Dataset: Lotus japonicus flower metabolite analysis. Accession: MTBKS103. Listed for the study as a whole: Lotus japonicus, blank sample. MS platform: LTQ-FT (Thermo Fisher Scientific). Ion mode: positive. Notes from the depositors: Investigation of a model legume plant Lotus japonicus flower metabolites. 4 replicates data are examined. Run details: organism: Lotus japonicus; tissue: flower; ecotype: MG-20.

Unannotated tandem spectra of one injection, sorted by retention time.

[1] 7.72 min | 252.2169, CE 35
<peaks>
[117.016,1%]
[151.086,1%]
[173.026,2%]
[174.103,2%]
[175.014,4%]
[184.042,11%]
[197.144,2%]
[207.062,100%]
[208.077,9%]
[234.082,2%]
[235.097,7%]
</peaks>

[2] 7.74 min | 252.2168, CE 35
<peaks>
[115.079,1%]
[116.014,1%]
[117.121,1%]
[153.873,2%]
[173.027,2%]
[174.083,2%]
[175.040,3%]
[184.053,12%]
[197.124,2%]
[207.089,100%]
[208.205,10%]
[233.083,2%]
[234.104,2%]
[234.980,5%]
</peaks>

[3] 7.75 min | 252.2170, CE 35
<peaks>
[117.058,1%]
[151.131,1%]
[173.024,2%]
[173.969,2%]
[174.994,4%]
[183.977,8%]
[195.249,1%]
[197.056,2%]
[207.078,100%]
[208.114,8%]
[233.216,1%]
[235.046,6%]
</peaks>

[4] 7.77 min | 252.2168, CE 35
<peaks>
[117.124,1%]
[173.073,1%]
[174.136,2%]
[175.066,3%]
[183.903,6%]
[193.088,1%]
[197.147,2%]
[205.044,1%]
[206.065,1%]
[207.072,100%]
[208.188,8%]
[233.034,2%]
[234.181,1%]
[235.108,5%]
</peaks>

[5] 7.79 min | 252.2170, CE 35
<peaks>
[115.129,1%]
[153.995,1%]
[173.002,2%]
[174.111,2%]
[175.133,4%]
[184.081,6%]
[197.173,1%]
[207.045,100%]
[208.175,6%]
[232.998,1%]
[233.988,2%]
[234.921,5%]
</peaks>

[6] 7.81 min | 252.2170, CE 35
<peaks>
[117.087,1%]
[151.168,1%]
[173.100,1%]
[174.201,1%]
[175.102,4%]
[184.100,6%]
[197.148,1%]
[207.066,100%]
[208.174,6%]
[233.044,2%]
[234.184,3%]
[235.186,6%]
</peaks>

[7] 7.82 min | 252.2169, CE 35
<peaks>
[173.108,1%]
[175.083,4%]
[183.954,6%]
[194.889,1%]
[197.122,2%]
[207.086,100%]
[208.149,8%]
[233.161,2%]
[234.086,2%]
[235.043,4%]
</peaks>

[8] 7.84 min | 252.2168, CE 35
<peaks>
[116.967,2%]
[173.167,2%]
[174.142,2%]
[175.160,3%]
[183.941,6%]
[197.241,2%]
[207.045,100%]
[208.185,9%]
[233.009,2%]
[233.972,1%]
[235.062,5%]
</peaks>

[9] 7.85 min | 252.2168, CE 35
<peaks>
[114.927,1%]
[117.074,1%]
[151.123,1%]
[173.196,1%]
[174.163,2%]
[175.054,5%]
[184.129,5%]
[197.116,2%]
[205.020,1%]
[207.116,100%]
[208.202,8%]
[234.064,2%]
[234.976,6%]
</peaks>

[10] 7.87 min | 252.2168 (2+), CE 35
<peaks>
[114.936,1%]
[117.047,1%]
[154.549,1%]
[173.080,2%]
[174.012,3%]
[175.076,3%]
[184.294,4%]
[197.154,2%]
[207.083,100%]
[208.129,9%]
[233.048,1%]
[234.156,1%]
[235.019,4%]
[306.813,1%]
</peaks>

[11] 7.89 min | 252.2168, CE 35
<peaks>
[116.880,2%]
[173.075,2%]
[174.056,1%]
[175.136,3%]
[183.925,5%]
[207.113,100%]
[208.115,10%]
[233.057,1%]
[233.989,1%]
[234.994,4%]
</peaks>

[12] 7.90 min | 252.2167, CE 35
<peaks>
[115.056,1%]
[116.912,1%]
[118.108,1%]
[151.060,1%]
[172.999,2%]
[173.976,1%]
[175.133,4%]
[184.012,5%]
[197.125,2%]
[205.015,1%]
[207.076,100%]
[208.070,10%]
[233.158,1%]
[235.265,3%]
</peaks>

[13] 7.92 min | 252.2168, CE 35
<peaks>
[114.971,1%]
[116.995,1%]
[172.995,2%]
[174.036,1%]
[175.038,3%]
[183.922,2%]
[195.107,1%]
[197.005,1%]
[207.093,100%]
[208.185,7%]
[233.075,1%]
[234.094,1%]
[235.092,4%]
</peaks>

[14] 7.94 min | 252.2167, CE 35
<peaks>
[117.035,2%]
[151.165,1%]
[173.094,2%]
[174.120,2%]
[175.072,3%]
[184.009,4%]
[197.192,2%]
[207.104,100%]
[208.134,7%]
[233.034,1%]
[234.089,2%]
[235.083,4%]
</peaks>

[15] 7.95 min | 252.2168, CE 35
<peaks>
[115.028,1%]
[150.992,1%]
[172.931,2%]
[174.047,2%]
[175.102,3%]
[184.145,3%]
[193.111,2%]
[197.108,2%]
[205.082,1%]
[207.090,100%]
[208.145,9%]
[232.982,1%]
[234.068,2%]
[235.119,5%]
</peaks>

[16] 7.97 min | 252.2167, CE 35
<peaks>
[117.059,1%]
[118.082,1%]
[154.822,1%]
[173.081,2%]
[174.166,2%]
[175.014,4%]
[184.051,4%]
[197.049,1%]
[207.094,100%]
[208.092,8%]
[232.974,2%]
[233.945,3%]
[235.002,4%]
</peaks>

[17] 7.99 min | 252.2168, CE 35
<peaks>
[115.118,1%]
[117.936,1%]
[173.027,2%]
[174.077,2%]
[175.101,4%]
[205.059,2%]
[207.105,100%]
[208.228,9%]
[233.094,2%]
[234.106,2%]
[235.080,5%]
</peaks>

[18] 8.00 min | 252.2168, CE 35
<peaks>
[117.069,1%]
[118.142,1%]
[151.060,1%]
[173.200,1%]
[174.157,2%]
[175.155,3%]
[184.004,3%]
[207.095,100%]
[208.106,9%]
[234.245,2%]
[235.109,5%]
</peaks>

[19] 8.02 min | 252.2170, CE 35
<peaks>
[115.051,2%]
[116.010,1%]
[117.002,1%]
[118.029,1%]
[173.157,2%]
[175.135,6%]
[184.202,2%]
[193.091,2%]
[197.123,3%]
[207.128,100%]
[208.178,7%]
[234.997,5%]
</peaks>

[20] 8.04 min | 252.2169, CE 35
<peaks>
[115.148,1%]
[117.101,1%]
[118.137,2%]
[154.190,1%]
[173.052,2%]
[174.093,2%]
[175.052,4%]
[184.059,2%]
[197.244,1%]
[205.242,1%]
[207.063,100%]
[208.054,9%]
[232.941,2%]
[233.958,2%]
[235.018,4%]
</peaks>

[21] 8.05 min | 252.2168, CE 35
<peaks>
[115.085,1%]
[117.003,1%]
[118.119,2%]
[151.078,1%]
[172.957,1%]
[173.985,1%]
[175.106,4%]
[184.237,2%]
[193.221,1%]
[197.112,2%]
[207.076,100%]
[208.145,9%]
[233.073,1%]
[234.133,3%]
[235.108,6%]
</peaks>

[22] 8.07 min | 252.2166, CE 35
<peaks>
[115.068,1%]
[116.901,2%]
[117.961,1%]
[151.081,1%]
[154.055,1%]
[173.079,2%]
[173.981,2%]
[175.051,4%]
[176.995,1%]
[184.181,2%]
[197.070,2%]
[205.138,1%]
[207.091,100%]
[208.193,9%]
[233.275,2%]
[234.154,2%]
[235.008,5%]
</peaks>

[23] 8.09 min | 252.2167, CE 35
<peaks>
[118.078,2%]
[173.096,2%]
[174.165,3%]
[175.203,4%]
[195.077,1%]
[207.113,100%]
[208.189,7%]
[233.169,2%]
[235.072,5%]
</peaks>

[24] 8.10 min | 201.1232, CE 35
<peaks>
[111.071,1%]
[116.046,6%]
[128.985,4%]
[157.059,100%]
[158.140,8%]
[183.095,5%]
</peaks>

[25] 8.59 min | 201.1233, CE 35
<peaks>
[116.040,8%]
[128.952,3%]
[157.116,100%]
[158.134,8%]
[183.059,5%]
</peaks>

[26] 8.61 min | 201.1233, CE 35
<peaks>
[116.091,8%]
[129.009,2%]
[157.064,100%]
[158.114,8%]
[183.177,4%]
</peaks>

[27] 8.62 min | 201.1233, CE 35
<peaks>
[116.054,7%]
[128.944,3%]
[157.101,100%]
[158.114,8%]
[183.159,4%]
</peaks>

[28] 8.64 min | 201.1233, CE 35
<peaks>
[115.982,5%]
[128.904,3%]
[157.092,100%]
[158.118,9%]
[183.117,4%]
</peaks>

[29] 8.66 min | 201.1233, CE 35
<peaks>
[116.028,7%]
[129.039,3%]
[157.133,100%]
[158.108,8%]
[183.116,5%]
</peaks>

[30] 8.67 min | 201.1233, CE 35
<peaks>
[116.116,5%]
[129.106,2%]
[157.117,100%]
[158.126,8%]
[183.082,5%]
</peaks>

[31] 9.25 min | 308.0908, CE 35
<peaks>
[115.936,2%]
[143.922,3%]
[162.064,31%]
[162.930,2%]
[178.991,100%]
[180.128,6%]
[215.036,1%]
[233.043,17%]
[234.129,1%]
[245.158,1%]
[290.047,7%]
[291.176,3%]
</peaks>

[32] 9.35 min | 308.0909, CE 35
<peaks>
[116.045,1%]
[144.022,3%]
[162.003,30%]
[163.062,3%]
[178.992,100%]
[180.134,6%]
[215.026,1%]
[233.105,18%]
[234.058,2%]
[290.026,5%]
[291.221,3%]
</peaks>

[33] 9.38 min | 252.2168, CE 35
<peaks>
[117.032,1%]
[122.054,5%]
[151.145,1%]
[173.042,2%]
[175.170,3%]
[197.135,1%]
[205.212,1%]
[207.068,100%]
[208.143,7%]
[211.121,1%]
[220.054,2%]
[230.881,1%]
[233.000,2%]
[233.973,4%]
[235.088,3%]
</peaks>

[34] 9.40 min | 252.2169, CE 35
<peaks>
[121.882,3%]
[130.144,1%]
[145.051,1%]
[173.091,2%]
[175.063,4%]
[193.160,2%]
[197.131,2%]
[207.116,100%]
[208.181,9%]
[210.932,1%]
[220.007,2%]
[233.062,2%]
[233.956,4%]
[235.080,3%]
</peaks>

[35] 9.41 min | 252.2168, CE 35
<peaks>
[122.034,3%]
[172.895,1%]
[173.992,2%]
[175.065,3%]
[197.185,2%]
[207.044,100%]
[208.219,7%]
[220.065,1%]
[233.209,1%]
[234.193,2%]
[235.092,2%]
</peaks>

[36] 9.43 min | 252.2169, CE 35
<peaks>
[117.060,1%]
[121.979,3%]
[151.137,1%]
[172.985,1%]
[174.197,1%]
[175.116,3%]
[207.066,100%]
[208.122,7%]
[233.067,2%]
[233.996,2%]
[235.082,2%]
</peaks>

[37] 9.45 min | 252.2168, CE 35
<peaks>
[122.097,2%]
[174.170,1%]
[175.108,4%]
[197.164,2%]
[207.110,100%]
[208.166,10%]
[210.936,1%]
[233.161,2%]
[234.022,2%]
[235.149,2%]
</peaks>

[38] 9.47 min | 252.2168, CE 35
<peaks>
[122.040,3%]
[151.177,1%]
[173.080,2%]
[175.150,3%]
[197.101,1%]
[207.086,100%]
[208.200,7%]
[209.936,1%]
[233.031,3%]
[234.093,3%]
[235.087,2%]
</peaks>

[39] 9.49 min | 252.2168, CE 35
<peaks>
[114.999,1%]
[116.085,1%]
[117.021,1%]
[122.080,2%]
[173.070,2%]
[174.124,1%]
[175.170,4%]
[205.174,1%]
[207.048,100%]
[208.185,7%]
[233.041,2%]
[234.070,3%]
[235.078,3%]
</peaks>

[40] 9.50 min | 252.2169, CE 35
<peaks>
[122.072,2%]
[151.088,1%]
[172.963,2%]
[173.975,2%]
[175.113,3%]
[197.225,2%]
[207.027,100%]
[208.023,9%]
[232.913,3%]
[235.085,2%]
</peaks>

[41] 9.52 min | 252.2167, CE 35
<peaks>
[114.972,1%]
[117.084,1%]
[122.025,2%]
[151.163,1%]
[172.964,1%]
[174.058,2%]
[175.069,4%]
[197.094,1%]
[206.082,1%]
[207.080,100%]
[208.104,6%]
[210.986,1%]
[233.061,1%]
[233.978,2%]
[235.009,3%]
</peaks>

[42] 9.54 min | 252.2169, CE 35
<peaks>
[115.037,1%]
[122.077,1%]
[172.949,1%]
[174.109,2%]
[175.095,2%]
[197.137,2%]
[207.113,100%]
[208.088,7%]
[233.169,2%]
[234.043,1%]
[235.073,3%]
</peaks>

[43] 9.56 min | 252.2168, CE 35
<peaks>
[116.952,2%]
[121.842,1%]
[133.122,1%]
[172.959,2%]
[174.081,2%]
[175.118,2%]
[197.071,1%]
[207.032,100%]
[208.078,9%]
[233.224,2%]
[234.099,1%]
[235.130,3%]
[243.176,1%]
</peaks>

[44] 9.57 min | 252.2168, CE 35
<peaks>
[117.070,1%]
[122.128,1%]
[172.908,2%]
[174.179,3%]
[175.197,4%]
[197.089,1%]
[207.066,100%]
[208.091,8%]
[210.926,1%]
[233.178,2%]
[235.134,2%]
</peaks>

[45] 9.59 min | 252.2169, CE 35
<peaks>
[114.980,1%]
[122.002,1%]
[173.077,2%]
[175.024,3%]
[193.010,1%]
[197.208,1%]
[207.126,100%]
[208.196,9%]
[211.116,1%]
[233.189,3%]
[234.119,2%]
[235.070,2%]
</peaks>

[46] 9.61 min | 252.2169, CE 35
<peaks>
[117.116,1%]
[122.072,1%]
[173.006,2%]
[175.114,4%]
[196.991,1%]
[207.108,100%]
[208.223,9%]
[211.093,1%]
[233.122,1%]
[234.176,2%]
[235.145,4%]
</peaks>

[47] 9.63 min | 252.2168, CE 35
<peaks>
[172.994,2%]
[175.101,3%]
[197.074,1%]
[207.079,100%]
[208.159,10%]
[233.102,2%]
[234.073,2%]
[235.014,3%]
</peaks>

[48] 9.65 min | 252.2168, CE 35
<peaks>
[117.093,1%]
[151.154,1%]
[174.124,1%]
[175.130,3%]
[197.043,2%]
[207.114,100%]
[208.159,10%]
[211.016,2%]
[233.093,2%]
[234.051,2%]
[235.035,3%]
</peaks>

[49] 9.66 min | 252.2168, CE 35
<peaks>
[115.052,1%]
[116.065,1%]
[117.085,1%]
[173.053,1%]
[173.994,2%]
[175.077,3%]
[197.163,1%]
[207.095,100%]
[208.186,9%]
[233.003,1%]
[235.088,3%]
</peaks>

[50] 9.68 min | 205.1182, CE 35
<peaks>
[76.085,2%]
[102.019,2%]
[119.149,4%]
[144.145,20%]
[145.180,1%]
[159.173,13%]
[160.109,2%]
[162.007,83%]
[163.007,7%]
[170.163,3%]
[186.965,9%]
[188.056,100%]
[189.181,8%]
</peaks>

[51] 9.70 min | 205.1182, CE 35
<peaks>
[75.958,1%]
[102.048,2%]
[119.138,3%]
[144.083,18%]
[145.172,2%]
[159.128,14%]
[160.204,2%]
[162.002,91%]
[163.111,7%]
[170.060,3%]
[188.095,100%]
[189.177,9%]
</peaks>
